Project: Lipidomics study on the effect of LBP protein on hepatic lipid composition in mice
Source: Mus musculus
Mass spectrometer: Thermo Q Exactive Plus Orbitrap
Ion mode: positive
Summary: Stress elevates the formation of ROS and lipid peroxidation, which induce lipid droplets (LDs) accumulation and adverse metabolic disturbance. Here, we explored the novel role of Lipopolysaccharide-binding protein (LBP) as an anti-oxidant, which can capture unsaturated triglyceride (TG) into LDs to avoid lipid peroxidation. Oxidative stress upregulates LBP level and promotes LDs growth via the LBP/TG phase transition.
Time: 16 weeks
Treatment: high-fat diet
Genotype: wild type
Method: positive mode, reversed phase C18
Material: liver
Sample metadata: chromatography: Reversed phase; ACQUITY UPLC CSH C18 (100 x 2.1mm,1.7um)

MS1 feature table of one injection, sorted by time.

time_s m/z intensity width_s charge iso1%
1067 328.3223 1.7e5 188 - -
1067 329.2335 1.4e5 63 - -
1067 436.3436 9.6e4 8 - -
1067 269.1757 8.6e4 24 - -
1067 268.1998 8.0e4 15 - -
1068 1748.5887 5.8e5 5 1 113
1068 971.7810 3.6e5 8 - -
1068 1743.6361 3.6e5 4 - -
1068 301.5407 2.8e5 8 - -
1068 1746.5730 2.1e5 12 - -
1068 613.5631 1.6e5 172 - -
1068 279.1964 1.3e5 30 - -
1068 255.1599 1.1e5 14 - -
1068 239.1498 1.0e5 26 - -
1068 440.4115 1.0e5 11 - -
1068 1723.5707 9.6e4 8 - -
1068 302.1420 8.9e4 35 - -
1068 251.1650 8.6e4 24 - -
1068 223.0974 8.0e4 8 - -
1069 586.5434 3.0e5 166 - -
1069 518.4077 2.9e5 16 - -
1069 614.5748 2.6e5 141 1 40
1069 269.2486 2.4e5 169 - -
1069 264.2414 1.7e5 168 - -
1069 502.3765 1.5e5 40 - -
1069 516.3921 1.5e5 82 - -
1069 600.5222 1.5e5 16 - -
1069 341.2336 1.4e5 66 - -
1069 546.4026 1.4e5 161 - -
1069 385.2957 1.3e5 11 - -
1069 256.2362 1.2e5 30 - -
1069 239.1651 1.1e5 128 - -
1069 245.1757 9.6e4 16 - -
1069 374.3278 9.3e4 28 - -
1069 273.1345 9.1e4 6 - -
1069 201.1131 8.8e4 8 - -
1071 213.1494 1.2e5 23 - -
1071 298.2752 1.0e5 46 - -
1071 327.2177 9.0e4 15 - -
1071 246.2437 8.4e4 20 - -
1072 427.3803 8.7e4 11 - -
1074 927.8386 4.9e5 5 1 74
1074 532.3866 8.9e4 15 - -
1074 926.7519 8.2e4 11 - -
1075 301.1424 1.2e5 29 - -
1075 399.3486 1.0e5 20 - -
1075 260.1504 8.9e4 35 - -
1076 275.1189 1.7e5 47 - -
1076 371.3171 1.6e5 88 - -
1076 828.7170 1.4e5 128 - -
1076 862.7890 9.9e4 14 - -
1076 638.5758 8.2e4 14 - -
1076 910.7945 7.2e4 9 - -
1078 989.9335 2.7e5 5 - -
1078 898.7897 1.9e5 26 - -
1078 844.7478 1.3e5 100 - -
1078 852.7267 1.2e5 5 - -
1078 302.2336 8.6e4 17 - -
1078 820.7424 8.6e4 8 - -
1078 458.3496 7.2e4 15 - -
1079 765.5811 3.6e5 149 - -
1079 251.2379 8.9e4 35 - -
1079 283.1764 8.8e4 20 - -
1079 223.0646 8.7e4 18 - -
1080 1021.9990 2.4e5 7 - -
1080 702.5402 1.0e5 22 - -
1080 473.2667 9.4e4 20 - -
1080 381.2184 9.3e4 11 - -
1080 476.3082 9.1e4 13 - -
1082 854.7340 1.6e5 24 - -
1082 594.6579 1.2e5 9 - -
1082 207.1389 1.1e5 43 - -
1082 255.1599 9.3e4 16 - -
1082 209.1909 9.0e4 26 - -
1083 698.2589 1.0e5 12 - -
1083 523.4746 1.0e5 34 - -
1083 393.1020 9.8e4 40 - -
1083 984.8867 9.0e4 23 - -
1083 297.2073 9.0e4 27 - -
1083 263.1651 8.1e4 18 - -
1083 267.9628 8.0e4 13 - -
1084 1066.9577 4.0e5 7 1 71
1084 977.9342 2.1e5 20 - -
1084 432.3339 9.3e4 27 - -
1084 261.1324 9.1e4 17 - -
1084 500.3971 8.6e4 8 - -
1084 290.1606 8.0e4 13 - -
1084 953.9254 7.6e4 11 - -
1084 345.8989 7.3e4 16 - -
1086 344.2808 9.6e4 34 - -
1086 1008.6601 9.2e4 23 - -
1086 571.4639 8.8e4 11 - -
1086 312.2265 7.4e4 13 - -
1087 278.2208 1.2e5 71 - -
1087 255.1965 1.1e5 59 - -
1087 223.1338 1.0e5 42 - -
1087 241.2231 7.6e4 24 - -
1087 614.1836 6.8e4 27 - -
1088 990.9461 5.5e5 7 1 86
1088 288.2545 1.5e5 169 - -
